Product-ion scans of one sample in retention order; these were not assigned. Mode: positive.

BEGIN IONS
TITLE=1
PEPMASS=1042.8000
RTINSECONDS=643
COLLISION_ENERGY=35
431.148 14
590.543 5
634.567 4
702.889 19
717.810 5
770.724 72
804.849 3
838.662 20
906.654 100
961.766 6
974.546 9
980.583 2
982.357 5
999.220 8
1008.766 5
1010.219 18
1012.682 6
END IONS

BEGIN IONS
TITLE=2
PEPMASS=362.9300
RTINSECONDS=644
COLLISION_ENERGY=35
226.873 100
END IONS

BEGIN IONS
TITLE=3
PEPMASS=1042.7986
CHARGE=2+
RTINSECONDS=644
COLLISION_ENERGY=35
906.644 7
974.391 4
1008.720 4
1019.196 5
1765.230 31
1780.188 4
1849.025 17
1863.657 16
1910.419 47
1911.578 25
1920.342 9
1929.267 23
1930.814 4
1932.371 9
1947.838 40
1949.855 91
1951.085 11
1951.737 4
1957.229 100
1967.335 17
1975.193 29
1978.182 64
1979.536 6
1981.820 72
1984.919 11
1985.700 4
1989.670 7
1997.758 8
END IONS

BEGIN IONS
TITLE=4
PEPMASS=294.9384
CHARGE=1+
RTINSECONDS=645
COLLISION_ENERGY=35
226.877 100
END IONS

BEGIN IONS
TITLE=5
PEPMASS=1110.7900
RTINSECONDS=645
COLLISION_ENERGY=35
441.443 98
523.433 11
622.998 66
842.927 71
1029.486 35
1042.080 80
1052.010 47
1063.992 100
END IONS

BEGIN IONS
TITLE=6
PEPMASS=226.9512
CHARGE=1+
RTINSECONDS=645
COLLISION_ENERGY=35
90.781 4
158.856 100
END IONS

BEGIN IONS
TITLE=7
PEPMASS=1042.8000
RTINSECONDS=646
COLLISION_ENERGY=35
430.815 3
498.757 8
566.778 9
577.332 14
634.693 6
672.895 16
702.788 60
716.852 3
770.589 73
835.727 19
837.643 17
838.547 34
844.577 16
906.553 100
961.000 28
974.775 60
982.255 18
1008.765 9
1019.372 21
END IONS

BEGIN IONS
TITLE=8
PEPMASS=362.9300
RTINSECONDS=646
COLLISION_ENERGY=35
158.923 3
226.860 100
END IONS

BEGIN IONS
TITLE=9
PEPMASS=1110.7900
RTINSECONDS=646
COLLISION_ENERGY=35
463.145 32
552.013 44
564.705 28
582.209 10
617.027 18
799.547 20
942.546 39
951.256 22
952.309 27
973.861 57
1028.851 100
1042.546 17
1087.621 56
END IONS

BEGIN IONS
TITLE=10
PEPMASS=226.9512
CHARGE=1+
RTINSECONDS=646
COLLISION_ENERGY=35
90.892 4
158.875 100
END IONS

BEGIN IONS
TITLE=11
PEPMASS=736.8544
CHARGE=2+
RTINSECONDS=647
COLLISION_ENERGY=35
287.306 58
303.017 48
464.640 44
468.398 23
510.116 88
539.656 19
600.654 38
631.826 16
632.579 25
633.889 55
668.581 100
691.641 54
718.826 70
749.994 48
983.182 27
994.792 10
1013.934 15
1127.879 40
1215.976 26
1380.823 78
END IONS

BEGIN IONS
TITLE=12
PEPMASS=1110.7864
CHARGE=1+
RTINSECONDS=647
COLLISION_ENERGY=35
375.110 100
383.981 8
398.435 22
509.512 20
573.386 16
763.827 8
786.538 48
815.990 18
837.445 40
983.851 26
1041.321 16
1042.597 14
1051.760 30
1053.527 97
1087.200 83
END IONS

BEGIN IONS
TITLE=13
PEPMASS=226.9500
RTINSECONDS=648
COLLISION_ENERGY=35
90.917 4
158.816 100
END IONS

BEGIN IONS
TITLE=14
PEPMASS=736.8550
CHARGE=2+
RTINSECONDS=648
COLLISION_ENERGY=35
271.274 21
330.399 63
349.397 20
430.934 40
455.668 49
481.487 18
498.945 15
531.815 13
547.498 8
555.131 39
595.535 43
600.956 100
633.230 24
640.502 80
943.028 27
974.750 32
END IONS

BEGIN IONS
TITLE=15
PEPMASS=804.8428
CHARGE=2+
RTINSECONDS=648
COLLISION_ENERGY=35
281.341 14
377.499 30
430.602 18
493.380 69
498.801 47
506.977 32
519.239 19
531.864 95
532.782 62
543.812 25
642.755 76
650.921 13
655.175 17
667.832 100
679.412 40
689.205 32
701.493 51
720.822 34
724.341 41
736.824 13
759.517 13
770.910 25
781.149 12
838.874 13
906.365 98
1110.344 96
1246.259 46
1382.495 25
END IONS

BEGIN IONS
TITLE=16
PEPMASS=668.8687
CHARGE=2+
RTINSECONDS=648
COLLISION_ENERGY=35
226.957 19
294.939 5
362.954 17
430.840 46
465.071 4
498.815 27
531.162 2
531.908 12
532.884 22
566.707 30
567.313 3
599.650 2
600.796 6
601.434 2
634.713 39
636.206 5
702.626 23
770.619 44
838.722 47
906.575 100
974.540 39
1042.473 4
1109.998 22
1110.646 70
1118.909 2
END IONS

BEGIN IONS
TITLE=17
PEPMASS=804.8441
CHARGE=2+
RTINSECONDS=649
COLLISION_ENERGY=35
275.043 25
389.131 22
413.004 16
435.483 26
479.851 17
493.098 14
502.989 17
549.168 28
553.082 13
592.667 53
593.283 21
615.459 18
616.260 21
642.493 37
643.566 57
670.763 11
724.314 100
736.656 56
737.383 17
750.380 24
759.762 53
906.097 35
937.301 40
940.091 21
1101.245 16
1242.552 10
1261.064 24
1569.413 26
END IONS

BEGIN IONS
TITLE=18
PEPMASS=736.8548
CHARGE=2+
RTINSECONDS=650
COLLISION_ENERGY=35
250.917 13
411.233 32
479.293 15
508.642 10
514.623 29
535.047 11
539.424 31
616.828 20
633.278 47
669.102 100
691.325 55
693.727 26
719.574 9
724.481 16
768.973 21
835.162 35
926.965 12
995.476 10
1034.929 23
1037.839 13
1435.069 33
1458.718 12
END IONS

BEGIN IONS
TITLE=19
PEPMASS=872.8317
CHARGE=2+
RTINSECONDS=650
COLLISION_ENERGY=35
370.741 11
507.307 9
601.527 13
650.155 7
675.226 18
711.095 18
737.023 25
770.945 24
782.878 18
791.296 9
804.862 85
831.610 8
839.045 94
849.096 55
849.783 100
854.521 16
878.986 9
983.935 8
1302.743 21
1381.362 7
1635.546 10
1652.613 8
1683.314 7
1687.261 8
1706.485 36
1715.233 8
1722.549 16
1739.044 20
END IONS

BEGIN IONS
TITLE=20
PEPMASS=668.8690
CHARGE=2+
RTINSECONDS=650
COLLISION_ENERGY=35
293.892 8
304.962 6
394.960 5
430.918 52
446.820 7
498.609 21
530.900 7
532.029 47
532.845 25
533.473 8
548.640 14
566.852 48
584.627 7
600.003 31
601.052 73
620.744 21
621.873 29
623.047 45
634.715 27
660.946 7
702.774 40
709.058 5
770.684 85
838.799 12
906.483 44
974.467 50
1110.425 100
1267.721 6
END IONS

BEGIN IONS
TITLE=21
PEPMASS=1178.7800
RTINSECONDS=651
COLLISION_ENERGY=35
350.355 8
527.339 11
671.219 15
672.633 21
673.240 14
681.024 11
689.306 8
690.480 13
691.226 10
793.548 18
834.409 8
836.213 23
853.150 23
855.711 8
997.316 15
998.327 27
999.683 13
1007.230 10
1015.923 83
1016.718 93
1017.532 27
1036.324 15
1058.415 30
1077.253 12
1096.646 43
1097.519 100
1118.519 18
1160.879 9
END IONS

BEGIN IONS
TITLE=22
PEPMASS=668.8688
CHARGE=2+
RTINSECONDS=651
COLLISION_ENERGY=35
226.980 7
362.824 11
426.373 2
430.848 48
446.988 2
498.810 17
531.111 5
531.941 9
532.812 11
564.147 2
566.891 24
600.863 11
621.960 8
622.988 8
634.644 30
702.790 44
770.719 52
838.598 55
906.678 98
974.462 27
975.062 2
1042.353 6
1110.615 100
1143.437 4
END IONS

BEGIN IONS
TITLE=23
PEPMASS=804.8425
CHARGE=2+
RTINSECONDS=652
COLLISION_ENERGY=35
347.030 30
364.464 20
434.754 26
435.459 18
493.338 33
549.323 18
571.439 14
591.168 23
593.263 19
607.507 27
612.414 28
626.935 18
634.335 16
635.353 18
642.796 63
643.951 26
715.776 29
724.501 100
736.133 45
736.787 46
745.625 31
758.911 30
786.691 17
1002.737 29
1059.362 66
1101.034 35
1261.558 34
1263.431 14
END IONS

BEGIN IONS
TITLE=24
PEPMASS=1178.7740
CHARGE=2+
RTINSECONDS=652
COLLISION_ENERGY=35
692.153 17
1016.455 28
1017.200 11
1118.595 34
1700.742 13
1809.318 34
1852.398 26
1869.751 35
1878.596 14
1881.749 100
1928.369 25
1937.713 16
1940.682 44
1953.535 20
1954.225 18
1955.063 13
1955.955 30
1963.428 51
1965.257 27
1969.060 20
1977.682 24
1978.595 29
1985.388 16
1988.661 40
1990.633 77
1994.261 14
1996.247 14
1998.085 99
END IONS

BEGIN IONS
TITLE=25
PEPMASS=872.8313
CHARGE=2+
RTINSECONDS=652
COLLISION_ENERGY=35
574.435 26
586.377 13
599.109 28
686.083 11
705.825 13
710.722 50
711.772 47
736.677 100
744.623 15
753.076 20
767.298 34
796.714 18
804.949 80
814.684 23
816.442 10
827.158 51
828.720 54
849.692 76
1239.370 10
1246.314 15
1415.787 8
1648.641 14
1680.095 12
1705.789 17
END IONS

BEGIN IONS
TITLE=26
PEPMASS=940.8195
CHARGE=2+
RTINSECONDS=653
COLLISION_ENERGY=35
435.539 36
509.177 26
560.479 24
567.030 51
697.448 26
742.739 36
778.683 82
804.928 95
830.294 50
838.044 27
860.276 100
872.694 70
873.719 28
894.421 79
897.229 24
906.730 78
911.095 25
917.794 26
1110.795 29
1381.889 27
1500.773 23
1766.519 22
1855.189 30
1857.162 43
1858.106 25
1858.969 45
1864.887 22
1867.170 68
END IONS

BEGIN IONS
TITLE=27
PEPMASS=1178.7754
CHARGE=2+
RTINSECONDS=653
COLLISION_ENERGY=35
673.485 7
998.443 15
1015.700 5
1016.438 12
1097.065 5
1118.347 17
1119.346 8
1813.188 9
1875.154 7
1907.609 7
1910.292 24
1938.544 8
1940.936 22
1943.259 17
1946.460 18
1947.935 89
1957.323 5
1969.408 5
1973.188 15
1976.391 6
1977.862 26
1980.984 93
1986.001 43
1987.946 27
1991.123 100
1992.337 62
1995.989 17
1999.346 93
END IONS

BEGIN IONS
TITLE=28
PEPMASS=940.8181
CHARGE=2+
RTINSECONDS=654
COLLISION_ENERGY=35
674.064 10
702.568 7
739.262 10
770.691 10
778.312 30
804.771 9
838.708 13
865.608 11
872.798 100
894.460 14
895.833 10
906.780 41
907.771 12
917.169 19
995.261 21
1042.420 14
1295.919 11
1314.395 23
1382.417 9
1450.575 11
1518.539 30
1833.902 10
1841.057 7
1855.999 17
1857.223 27
1860.260 15
1861.912 64
1863.290 26
END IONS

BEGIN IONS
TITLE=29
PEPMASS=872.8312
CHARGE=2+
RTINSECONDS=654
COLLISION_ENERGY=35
387.138 31
430.775 61
498.746 17
535.787 21
566.909 31
600.657 26
702.738 28
710.223 34
711.132 23
734.289 14
735.924 29
770.641 37
792.709 15
804.996 45
825.770 13
838.757 62
849.642 100
850.358 19
906.868 39
974.707 43
1004.172 15
1042.443 22
1110.531 35
1119.573 33
1178.721 27
1246.531 36
1382.466 26
1459.491 18
END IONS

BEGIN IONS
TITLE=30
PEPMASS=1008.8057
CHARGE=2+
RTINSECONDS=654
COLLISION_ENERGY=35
872.709 4
940.772 7
1330.921 3
1748.594 3
1784.005 9
1881.952 5
1902.590 4
1905.402 4
1906.543 6
1912.961 3
1930.990 4
1934.009 65
1941.124 24
1943.188 100
1947.424 3
1949.133 19
1957.530 6
1958.283 3
1963.961 13
1972.829 3
1979.775 17
1980.616 53
1982.111 6
1987.007 8
1987.836 4
1992.180 9
1998.113 21
1999.864 7
END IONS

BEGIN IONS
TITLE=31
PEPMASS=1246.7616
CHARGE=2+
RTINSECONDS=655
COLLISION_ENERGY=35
1085.695 2
1215.973 3
1831.758 2
1876.940 16
1890.798 6
1903.679 5
1911.604 9
1915.822 14
1924.859 43
1930.433 2
1943.425 18
1945.340 6
1950.000 63
1951.879 44
1957.596 5
1961.787 14
1969.052 5
1974.004 4
1977.181 2
1978.618 4
1983.112 100
1984.261 13
1985.916 6
1990.412 36
1991.708 3
1993.420 14
1995.872 8
1997.408 6
END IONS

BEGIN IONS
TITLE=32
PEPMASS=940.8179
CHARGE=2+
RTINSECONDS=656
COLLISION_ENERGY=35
285.495 8
430.618 21
498.867 9
566.820 10
634.849 13
702.782 16
770.626 27
804.911 9
838.726 96
872.716 62
906.676 100
907.523 6
974.550 24
1042.547 15
1110.493 19
1178.397 24
1246.317 21
1314.028 11
1314.739 5
1382.527 41
1450.356 31
1518.257 31
1586.387 26
1654.457 30
1692.386 6
1750.969 5
1874.864 14
1877.825 42
END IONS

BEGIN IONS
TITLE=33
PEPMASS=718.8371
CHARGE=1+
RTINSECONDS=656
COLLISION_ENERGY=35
243.195 2
378.666 9
407.294 4
430.829 5
446.768 44
499.071 3
506.484 2
514.299 2
514.950 7
582.630 100
605.474 4
634.334 5
634.956 6
650.613 43
672.699 5
675.797 2
END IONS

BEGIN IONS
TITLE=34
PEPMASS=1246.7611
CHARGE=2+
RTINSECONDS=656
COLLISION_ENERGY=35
1155.984 6
1648.444 19
1842.026 6
1859.629 34
1873.550 6
1904.893 10
1916.216 11
1930.347 15
1934.428 6
1936.535 6
1947.312 9
1961.311 16
1965.289 11
1966.995 11
1969.484 71
1970.371 80
1972.313 9
1974.833 57
1976.423 26
1979.099 9
1984.803 100
1988.593 42
1989.798 12
1991.113 84
1993.892 75
1994.609 38
1995.962 39
1998.046 43
END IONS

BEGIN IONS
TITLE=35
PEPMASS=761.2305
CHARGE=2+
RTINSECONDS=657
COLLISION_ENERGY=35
347.204 2
509.276 3
518.328 3
590.347 6
599.426 22
671.315 10
680.412 100
1013.335 4
1175.460 5
END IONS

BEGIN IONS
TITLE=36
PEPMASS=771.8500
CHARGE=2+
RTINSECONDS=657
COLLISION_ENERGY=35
275.143 12
287.073 11
312.948 4
365.354 7
498.922 9
509.315 9
551.677 8
567.771 18
569.469 4
582.917 5
603.785 7
634.712 22
673.359 7
682.703 11
685.432 20
686.468 12
689.323 16
691.283 100
702.600 38
703.648 37
705.395 6
726.103 29
753.551 11
923.621 5
1100.087 8
1180.287 5
1196.750 10
1261.705 5
END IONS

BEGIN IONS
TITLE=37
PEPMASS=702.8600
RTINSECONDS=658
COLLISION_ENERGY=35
362.821 5
430.944 49
498.785 13
566.776 100
634.689 39
END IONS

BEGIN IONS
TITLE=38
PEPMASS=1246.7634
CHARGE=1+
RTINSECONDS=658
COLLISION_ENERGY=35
702.670 14
838.692 19
973.625 23
1008.776 100
1042.716 13
1143.955 13
1200.712 80
END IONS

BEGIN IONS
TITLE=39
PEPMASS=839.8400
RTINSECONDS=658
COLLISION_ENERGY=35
431.077 3
566.888 9
567.889 4
583.493 3
634.845 14
635.803 5
677.219 3
679.876 2
702.723 100
703.372 6
770.810 39
779.816 5
780.739 3
797.972 3
816.405 6
821.599 3
END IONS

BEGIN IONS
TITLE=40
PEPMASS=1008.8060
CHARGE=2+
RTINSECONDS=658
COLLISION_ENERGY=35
1796.120 7
1809.883 6
1862.748 7
1891.880 47
1908.218 22
1919.947 11
1922.491 33
1929.127 7
1930.156 23
1936.219 10
1941.700 43
1943.641 10
1956.198 9
1963.058 29
1965.016 22
1966.639 33
1969.264 57
1970.199 16
1976.217 8
1977.705 39
1979.319 21
1982.009 9
1984.746 27
1992.124 21
1992.799 10
1994.102 7
1996.609 9
1999.268 100
END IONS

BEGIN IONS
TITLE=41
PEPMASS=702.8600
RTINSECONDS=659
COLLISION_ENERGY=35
362.804 6
430.932 51
498.772 13
566.771 100
634.780 40
END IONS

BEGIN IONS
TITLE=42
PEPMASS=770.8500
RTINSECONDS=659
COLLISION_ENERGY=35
362.809 3
430.902 11
498.840 29
566.755 31
634.689 100
702.674 73
END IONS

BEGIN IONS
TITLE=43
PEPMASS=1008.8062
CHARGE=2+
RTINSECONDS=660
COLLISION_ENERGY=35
1774.732 5
1854.420 7
1871.740 39
1879.023 3
1907.948 3
1910.656 6
1927.365 4
1930.462 4
1937.067 7
1944.135 13
1945.603 6
1950.566 16
1953.252 8
1960.575 5
1962.159 4
1964.559 7
1965.369 10
1967.749 4
1971.670 5
1973.098 54
1976.337 4
1978.272 20
1983.621 4
1985.692 3
1988.625 18
1991.262 59
1997.419 100
1998.865 8
END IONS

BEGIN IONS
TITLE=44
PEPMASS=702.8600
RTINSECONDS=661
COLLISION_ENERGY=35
362.816 5
430.804 54
498.842 13
566.831 100
634.667 42
END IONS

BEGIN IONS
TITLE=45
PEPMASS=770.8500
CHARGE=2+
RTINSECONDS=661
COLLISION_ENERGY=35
362.872 4
430.925 10
498.747 26
566.786 28
634.660 100
702.672 84
838.577 2
END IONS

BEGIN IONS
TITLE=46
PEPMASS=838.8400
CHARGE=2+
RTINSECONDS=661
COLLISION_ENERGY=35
430.842 8
498.713 3
566.742 26
634.693 14
702.667 100
770.666 43
906.567 2
1042.565 2
1110.576 2
1246.430 3
1314.592 3
1450.528 4
END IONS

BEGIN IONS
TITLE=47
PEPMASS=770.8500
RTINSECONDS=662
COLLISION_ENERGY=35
362.749 5
430.835 12
498.855 30
566.812 30
634.717 100
702.671 82
END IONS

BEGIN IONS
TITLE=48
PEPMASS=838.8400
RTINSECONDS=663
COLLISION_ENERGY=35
430.821 12
498.722 4
566.789 30
634.762 18
702.683 100
770.621 47
END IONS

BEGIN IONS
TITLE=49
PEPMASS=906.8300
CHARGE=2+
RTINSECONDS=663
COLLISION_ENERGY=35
430.918 4
498.729 8
566.810 8
634.748 35
702.742 43
770.719 100
838.594 48
872.854 6
974.641 3
1586.312 3
1758.241 2
END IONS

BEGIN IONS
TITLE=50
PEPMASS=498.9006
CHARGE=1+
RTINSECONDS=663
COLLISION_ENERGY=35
226.937 8
362.751 55
430.771 100
END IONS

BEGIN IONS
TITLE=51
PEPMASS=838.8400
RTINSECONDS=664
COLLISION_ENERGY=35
430.883 11
498.815 4
566.808 25
634.839 17
702.645 100
770.124 4
770.761 45
END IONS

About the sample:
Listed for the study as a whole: food metagenome, blank sample
Instrument: LTQ-FT (Thermo Fisher Scientific)
Run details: food: Bread; organism: food metagenome
Study: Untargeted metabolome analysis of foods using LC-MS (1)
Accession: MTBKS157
